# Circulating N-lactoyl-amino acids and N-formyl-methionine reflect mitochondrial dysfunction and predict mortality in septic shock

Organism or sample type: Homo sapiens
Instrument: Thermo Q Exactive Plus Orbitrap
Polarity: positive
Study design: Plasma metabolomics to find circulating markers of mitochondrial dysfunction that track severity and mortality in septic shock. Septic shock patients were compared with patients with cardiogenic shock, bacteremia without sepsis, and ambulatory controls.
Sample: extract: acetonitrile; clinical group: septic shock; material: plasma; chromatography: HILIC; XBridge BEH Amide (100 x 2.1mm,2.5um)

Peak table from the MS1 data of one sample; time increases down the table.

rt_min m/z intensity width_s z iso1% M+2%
1.66 818.638 3.5e5 14 1 54 -
1.66 360.090 2.9e5 5 - - -
1.66 844.653 2.2e5 8 1 53 -
1.66 512.087 1.3e5 5 - - -
1.66 842.636 9.7e4 6 - - -
1.66 300.076 8.4e4 7 - - -
1.68 185.044 4.9e5 5 - - -
1.68 199.001 4.6e5 56 - - -
1.68 602.299 2.9e5 5 - - -
1.68 204.087 1.7e5 5 - - -
1.68 582.423 1.3e5 6 - - -
1.68 868.653 1.0e5 7 - - -
1.68 146.060 8.0e4 20 - - -
1.68 182.081 7.8e4 13 - - -
1.70 542.323 7.4e5 5 1 31 -
1.70 508.376 6.8e5 7 1 29 -
1.70 366.264 4.0e5 5 - - -
1.70 510.393 4.0e5 4 - - -
1.70 285.124 3.6e5 27 - - -
1.70 543.129 3.2e5 4 - - -
1.70 356.279 3.0e5 4 - - -
1.70 350.071 2.4e5 4 - - -
1.70 578.392 2.2e5 5 - - -
1.70 104.106 1.5e5 5 - - -
1.72 526.293 1.0e6 5 1 31 -
1.72 554.393 6.2e5 5 1 38 -
1.72 508.340 2.5e5 6 - - -
1.72 534.295 2.3e5 6 - - -
1.72 484.092 2.1e5 5 - - -
1.72 442.352 8.2e4 5 - - -
1.72 116.107 7.9e4 27 - - -
1.74 342.264 1.1e6 6 1 21 -
1.74 502.292 8.7e5 6 1 27 -
1.74 482.360 7.3e5 6 1 26 -
1.74 102.091 4.2e5 103 - - -
1.76 480.309 1.1e6 6 1 23 -
1.76 137.071 7.0e5 40 1 9 -
1.76 144.982 3.9e5 23 - - -
1.76 72.081 2.9e5 51 - - -
1.76 458.326 2.3e5 31 1 32 -
1.76 200.997 1.9e5 55 - - -
1.76 146.980 1.7e5 22 - - -
1.76 157.975 1.4e5 14 - - -
1.76 132.102 1.1e5 12 - - -
1.76 896.769 7.8e4 16 - - -
1.76 228.232 6.3e4 35 - - -
1.76 111.092 5.6e4 24 - - -
1.78 478.293 9.3e5 7 1 25 -
1.78 80.049 8.1e5 7 - - -
1.78 874.785 2.4e5 36 - - -
1.78 340.248 2.3e5 6 - - -
1.78 201.044 2.2e5 7 - - -
1.78 274.128 1.7e5 10 - - -
1.78 872.770 1.5e5 22 1 56 -
1.78 330.264 1.4e5 8 - - -
1.78 900.801 1.4e5 25 - - -
1.78 154.086 1.1e5 16 - - -
1.78 250.126 1.1e5 13 - - -
1.78 529.114 1.0e5 6 - - -
1.78 184.060 1.0e5 8 - - -
1.78 102.128 9.0e4 26 - - -
1.78 195.113 7.7e4 10 - - -
1.78 899.788 7.6e4 23 - - -
1.78 369.351 6.7e4 6 - - -
1.78 879.701 5.0e4 6 - - -
1.78 124.076 4.8e4 18 - - -
1.80 454.293 6.9e5 7 1 22 -
1.80 468.308 5.0e5 7 1 23 -
1.80 203.055 3.8e5 15 - - -
1.80 145.076 1.5e5 20 - - -
1.80 100.066 1.5e5 8 - - -
1.80 175.060 1.4e5 16 - - -
1.80 128.107 1.0e5 16 - - -
1.80 302.160 9.6e4 14 - - -
1.80 848.769 8.8e4 31 1 61 -
1.80 115.039 8.8e4 16 - - -
1.80 205.086 8.3e4 30 - - -
1.80 157.013 7.9e4 5 - - -
1.80 807.634 5.1e4 7 - - -
1.82 294.155 1.0e6 13 1 12 -
1.82 179.118 7.1e5 10 1 11 -
1.82 157.050 5.6e5 18 1 8 -
1.82 266.123 5.6e5 15 - - -
1.82 203.091 3.7e5 18 - - -
1.82 139.003 3.4e5 15 - - -
1.82 904.591 3.2e5 6 - - -
1.82 122.096 2.8e5 8 - - -
1.82 111.008 1.9e5 10 - - -
1.82 725.557 1.6e5 10 1 50 -
1.82 723.540 1.0e5 7 - - -
1.82 348.165 1.0e5 7 - - -
1.82 137.060 9.5e4 17 - - -
1.82 346.222 8.3e4 10 - - -
1.84 271.079 8.8e5 13 1 9 -
1.84 400.342 6.0e5 6 - - -
1.84 676.547 4.7e5 7 - - -
1.84 115.050 3.2e5 8 - - -
1.84 144.102 2.9e5 10 - - -
1.84 398.326 2.4e5 6 - - -
1.84 218.092 2.2e5 14 - - -
1.84 360.090 2.0e5 7 - - -
1.84 287.053 1.7e5 12 - - -
1.84 122.058 1.3e5 11 - - -
1.84 901.804 1.1e5 25 - - -
1.84 674.531 9.6e4 8 - - -
1.84 212.103 7.1e4 11 - - -
1.84 230.085 7.1e4 7 - - -
1.84 107.086 6.1e4 37 - - -
1.84 109.065 6.1e4 30 - - -
1.84 85.040 6.0e4 86 - - -
1.86 101.073 9.5e5 8 - - -
1.86 86.060 6.5e5 8 - - -
1.86 141.102 3.6e5 11 - - -
1.86 875.789 1.8e5 24 - - -
1.86 138.091 1.8e5 11 - - -
1.86 298.155 1.7e5 17 - - -
1.86 602.299 1.6e5 10 - - -
1.86 99.532 1.3e5 6 - - -
1.86 100.624 1.2e5 5 - - -
1.86 213.087 1.0e5 11 - - -
1.86 379.115 9.2e4 19 - - -
1.86 82.065 8.8e4 10 - - -
1.86 396.311 8.6e4 5 - - -
1.86 394.295 8.1e4 5 - - -
1.86 500.105 7.2e4 19 - - -
1.86 73.076 7.2e4 23 - - -
1.86 148.039 7.1e4 43 - - -
1.86 243.134 6.5e4 13 - - -
1.86 112.076 6.1e4 7 - - -
1.86 138.055 5.5e4 17 - - -
1.86 605.237 5.4e4 10 - - -
1.86 512.087 5.4e4 23 - - -
1.86 833.650 5.2e4 13 - - -
1.86 318.228 5.1e4 11 - - -
1.86 253.143 5.1e4 18 - - -
1.88 100.109 4.9e5 7 - - -
1.88 370.295 3.8e5 12 - - -
1.88 142.032 2.6e5 8 - - -
1.88 372.311 2.0e5 10 - - -
1.88 902.816 1.5e5 35 - - -
1.88 126.012 1.5e5 23 - - -
1.88 898.784 8.9e4 31 - - -
1.88 225.999 7.8e4 23 - - -
1.88 187.144 5.6e4 10 - - -
1.88 186.076 5.0e4 7 - - -
1.90 100.080 7.0e5 12 - - -
1.90 100.081 4.4e5 7 - - -
1.90 100.043 1.8e5 8 - - -
1.90 135.092 8.0e4 18 - - -
1.90 904.830 6.5e4 41 - - -
1.90 127.087 5.6e4 12 - - -
1.90 229.144 5.4e4 27 - - -
1.92 129.066 7.8e5 11 - - -
1.92 87.055 4.0e5 11 - - -
1.92 141.066 5.5e4 10 - - -
1.94 876.799 1.3e5 41 1 61 -
1.94 178.090 1.2e5 13 - - -
1.94 371.163 9.2e4 14 - - -
1.94 387.137 9.1e4 19 - - -
1.94 359.142 7.7e4 20 - - -
1.94 415.113 6.8e4 35 - - -
1.94 198.113 5.8e4 11 - - -
1.94 332.207 5.2e4 22 - - -
1.94 173.071 5.0e4 16 - - -
1.94 161.019 4.9e4 8 - - -
1.94 162.058 4.7e4 7 - - -
1.96 175.087 6.9e5 13 1 15 -
1.96 256.175 4.5e5 13 - - -
1.96 348.101 4.3e5 19 1 18 -
1.96 283.175 3.6e5 13 - - -
1.96 276.181 1.4e5 19 - - -
1.96 304.175 1.3e5 29 - - -
1.96 240.181 1.1e5 10 - - -
1.96 304.212 9.9e4 20 - - -
1.96 903.820 8.8e4 33 - - -
1.96 181.072 8.5e4 14 - - -
1.96 303.101 8.0e4 13 - - -
1.96 132.044 6.1e4 7 - - -
1.96 246.068 5.8e4 11 - - -
1.96 915.811 5.8e4 14 - - -
1.96 231.149 5.6e4 11 - - -
1.96 608.384 5.3e4 14 - - -
1.96 313.154 4.8e4 17 - - -
1.96 482.077 4.6e4 8 - - -
1.98 239.149 1.1e6 13 1 11 -
1.98 195.123 9.5e5 12 1 8 -
1.98 476.306 1.9e5 17 1 23 -
1.98 184.170 1.1e5 12 - - -
1.98 284.207 1.0e5 12 - - -
1.98 327.202 9.4e4 13 - - -
1.98 298.097 9.4e4 13 - - -
1.98 212.149 8.1e4 8 - - -
1.98 260.086 7.5e4 10 - - -
1.98 152.082 7.4e4 11 - - -
1.98 158.060 6.9e4 21 - - -
1.98 328.233 5.9e4 11 - - -
1.98 316.176 4.7e4 21 - - -
1.98 241.107 4.6e4 14 - - -
1.98 171.113 4.3e4 8 - - -
2.00 344.228 9.2e5 13 1 16 -
